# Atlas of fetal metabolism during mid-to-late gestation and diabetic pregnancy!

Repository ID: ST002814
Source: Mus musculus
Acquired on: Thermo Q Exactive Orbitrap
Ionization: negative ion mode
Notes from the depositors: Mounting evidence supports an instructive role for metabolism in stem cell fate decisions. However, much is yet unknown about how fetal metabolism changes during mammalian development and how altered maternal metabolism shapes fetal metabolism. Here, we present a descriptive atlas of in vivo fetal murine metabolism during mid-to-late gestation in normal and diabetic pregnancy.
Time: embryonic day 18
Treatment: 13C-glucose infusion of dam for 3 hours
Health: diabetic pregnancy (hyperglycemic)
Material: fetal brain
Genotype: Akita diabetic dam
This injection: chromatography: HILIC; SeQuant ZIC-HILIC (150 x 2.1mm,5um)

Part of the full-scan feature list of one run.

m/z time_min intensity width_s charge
397.1719 3.05 1.5e4 26 -
249.0487 3.05 1.4e4 17 -
182.9599 3.10 2.0e5 33 -
133.9904 3.10 5.9e4 30 -
281.0886 3.10 4.7e4 36 -
197.9623 3.10 3.5e4 23 -
235.9527 3.10 2.6e4 62 -
111.0067 3.10 2.5e4 58 -
335.9875 3.10 2.4e4 36 -
166.0785 3.10 2.2e4 36 -
152.0451 3.10 1.9e4 39 -
297.9166 3.10 1.4e4 65 -
220.9353 3.16 3.9e4 97 -
185.0284 3.16 3.1e4 26 -
158.0447 3.16 2.9e4 49 -
184.8953 3.16 2.7e4 39 -
166.1112 3.16 2.3e4 23 -
182.9464 3.16 2.1e4 65 -
203.0011 3.16 2.0e4 23 -
258.1455 3.16 1.7e4 58 -
160.9481 3.16 1.7e4 109 -
134.9717 3.16 1.6e4 78 -
252.0871 3.21 1.0e5 46 1
103.0269 3.21 2.4e4 29 -
138.9862 3.21 2.1e4 109 -
226.0476 3.21 1.4e4 26 -
198.9533 3.27 8.8e4 164 -
182.9563 3.27 7.5e4 122 -
149.0455 3.27 4.1e4 42 -
310.1151 3.27 2.0e4 52 -
136.9900 3.27 1.6e4 71 -
223.0749 3.32 5.6e4 39 -
446.1768 3.32 4.7e4 29 -
151.0112 3.32 3.9e4 26 -
111.0494 3.32 3.4e4 26 -
381.1329 3.32 3.3e4 29 -
103.0663 3.32 2.3e4 39 -
390.9683 3.32 2.3e4 39 -
255.0970 3.32 2.0e4 45 -
259.0137 3.32 1.8e4 42 -
258.9204 3.37 7.8e4 160 -
436.1134 3.37 4.4e4 32 -
184.9870 3.37 4.0e4 22 -
222.0763 3.37 3.6e4 45 -
184.9515 3.37 2.5e4 90 -
182.0451 3.37 2.5e4 39 -
257.9240 3.37 2.3e4 154 -
322.1071 3.37 2.2e4 22 -
200.0022 3.37 1.8e4 113 -
438.1102 3.37 1.6e4 22 -
259.9202 3.37 1.5e4 87 -
314.1350 3.37 1.4e4 52 -
112.0157 3.37 1.3e4 29 -
280.9024 3.37 1.3e4 65 -
380.9047 3.37 1.2e4 39 -
182.9907 3.43 1.1e5 19 -
163.0703 3.43 9.9e4 42 -
182.9383 3.43 9.4e4 19 -
182.9545 3.43 8.1e4 175 -
218.1378 3.43 7.5e4 22 -
262.0667 3.43 6.0e4 38 -
218.0702 3.43 5.5e4 16 -
218.0147 3.43 4.1e4 29 -
266.0890 3.43 3.5e4 35 -
254.0795 3.43 3.5e4 32 -
184.9351 3.43 2.9e4 19 -
94.9893 3.43 2.4e4 32 -
215.1030 3.43 1.8e4 52 -
218.1463 3.43 1.7e4 29 -
334.0262 3.43 1.7e4 32 -
129.9989 3.43 1.6e4 116 -
225.0869 3.43 1.4e4 71 -
260.1287 3.43 1.4e4 97 -
485.1991 3.43 1.3e4 13 -
237.0545 3.43 1.3e4 22 -
392.0679 3.48 2.3e5 32 1
281.0984 3.48 1.5e5 58 1
212.0013 3.48 1.4e5 22 -
163.0170 3.48 8.3e4 32 -
256.0932 3.48 4.6e4 39 -
451.1723 3.48 3.9e4 38 -
309.1120 3.48 3.6e4 42 -
456.2341 3.48 3.5e4 32 -
321.0800 3.48 3.0e4 38 -
379.1712 3.48 2.8e4 32 -
162.0670 3.48 2.7e4 77 -
215.0666 3.48 2.7e4 61 -
219.1000 3.48 2.1e4 45 -
445.1991 3.48 2.1e4 26 -
470.0446 3.48 1.7e4 29 -
249.0621 3.48 1.7e4 26 -
704.3918 3.48 1.6e4 29 -
358.8795 3.48 1.6e4 62 -
134.0068 3.48 1.5e4 26 -
346.0486 3.48 1.5e4 38 -
244.1294 3.48 1.4e4 51 -
136.0061 3.48 1.3e4 26 -
708.3468 3.48 1.3e4 29 -
277.9307 3.48 1.2e4 74 -
240.0846 3.53 2.4e5 42 1
322.0763 3.53 1.2e5 42 -
400.0534 3.53 1.1e5 38 1
429.1901 3.53 9.8e4 42 1
276.9310 3.53 6.3e4 160 -
146.0808 3.53 3.5e4 48 -
459.1949 3.53 2.9e4 29 -
399.0571 3.53 2.8e4 38 -
256.0586 3.53 2.6e4 45 -
305.9771 3.53 1.9e4 19 -
344.1456 3.53 1.8e4 48 -
194.9391 3.53 1.7e4 68 -
422.0356 3.53 1.6e4 35 -
335.9015 3.53 1.3e4 55 -
344.0580 3.53 1.3e4 22 -
478.0305 3.53 1.3e4 29 -
188.0554 3.59 6.5e4 45 -
182.9736 3.59 5.8e4 137 -
298.9129 3.59 5.3e4 103 1
243.0802 3.59 2.9e4 42 -
236.0040 3.59 2.3e4 62 -
160.0061 3.59 2.1e4 29 -
218.0601 3.59 1.6e4 26 -
244.0991 3.59 1.5e4 35 -
218.0182 3.64 6.9e4 48 -
88.0390 3.64 5.8e4 61 -
165.0546 3.64 3.3e4 35 -
182.9801 3.64 1.9e4 29 -
364.0364 3.64 1.9e4 42 -
221.0292 3.64 1.8e4 42 -
164.0011 3.69 2.1e5 29 -
180.0325 3.69 1.0e5 54 -
408.1139 3.69 1.0e5 26 1
218.1873 3.69 7.2e4 42 -
180.0403 3.69 5.6e4 39 -
409.1820 3.69 4.3e4 32 -
243.1343 3.69 3.8e4 81 -
218.1113 3.69 3.6e4 39 -
166.0472 3.69 2.3e4 42 -
422.0729 3.69 1.4e4 19 -
186.0759 3.69 1.4e4 84 -
210.9851 3.75 4.5e4 38 -
202.0712 3.75 2.8e4 70 -
197.9568 3.75 2.7e4 157 -
120.9951 3.75 2.7e4 42 -
95.0036 3.75 2.4e4 93 -
430.0954 3.75 2.2e4 16 -
102.0183 3.75 2.1e4 122 -
110.9743 3.75 2.0e4 22 -
166.0602 3.75 1.9e4 19 -
212.0533 3.75 1.5e4 38 -
122.0234 3.75 1.3e4 32 -
379.0146 3.80 2.0e5 29 1
166.0723 3.80 7.9e4 16 -
144.0652 3.80 3.8e4 45 -
370.9542 3.80 3.3e4 48 -
407.1098 3.80 2.9e4 22 -
227.9914 3.80 2.9e4 32 -
301.0720 3.80 2.7e4 22 -
306.0259 3.80 2.2e4 22 -
378.0104 3.80 2.0e4 19 -
461.9666 3.80 1.9e4 22 -
148.0061 3.80 1.5e4 19 -
174.0549 3.80 1.3e4 16 -
339.9823 3.85 2.2e5 32 1
187.9988 3.85 1.3e5 35 -
165.9595 3.85 1.0e5 29 -
377.1050 3.85 8.6e4 38 -
190.0168 3.85 7.3e4 38 -
166.0109 3.85 5.7e4 32 -
192.0778 3.85 3.9e4 38 -
340.0333 3.85 3.4e4 41 -
355.0245 3.85 3.3e4 26 -
443.9559 3.85 2.5e4 22 -
72.9917 3.85 2.5e4 48 -
489.1009 3.85 2.2e4 19 -
355.0604 3.85 2.2e4 22 -
371.0342 3.85 2.0e4 38 -
332.1440 3.85 1.5e4 26 -
333.0426 3.85 1.5e4 16 -
328.1064 3.85 1.5e4 29 -
193.0811 3.91 1.7e5 42 -
79.9556 3.91 1.0e5 42 -
204.0325 3.91 4.6e4 51 -
417.9596 3.91 4.5e4 29 -
251.0780 3.91 3.2e4 35 -
357.0965 3.91 3.0e4 29 -
100.0026 3.91 2.9e4 29 -
218.1908 3.91 2.3e4 55 -
383.1122 3.91 1.8e4 16 -
216.0867 3.96 1.0e5 51 -
164.0568 3.96 7.0e4 35 -
166.0241 3.96 6.0e4 38 -
105.0454 3.96 5.5e4 29 -
326.1238 3.96 5.0e4 51 1
400.0908 3.96 4.6e4 58 -
411.1078 3.96 3.7e4 48 -
203.0316 3.96 3.1e4 29 -
166.0075 3.96 3.0e4 32 -
400.1602 3.96 2.7e4 13 -
203.1028 3.96 2.2e4 35 -
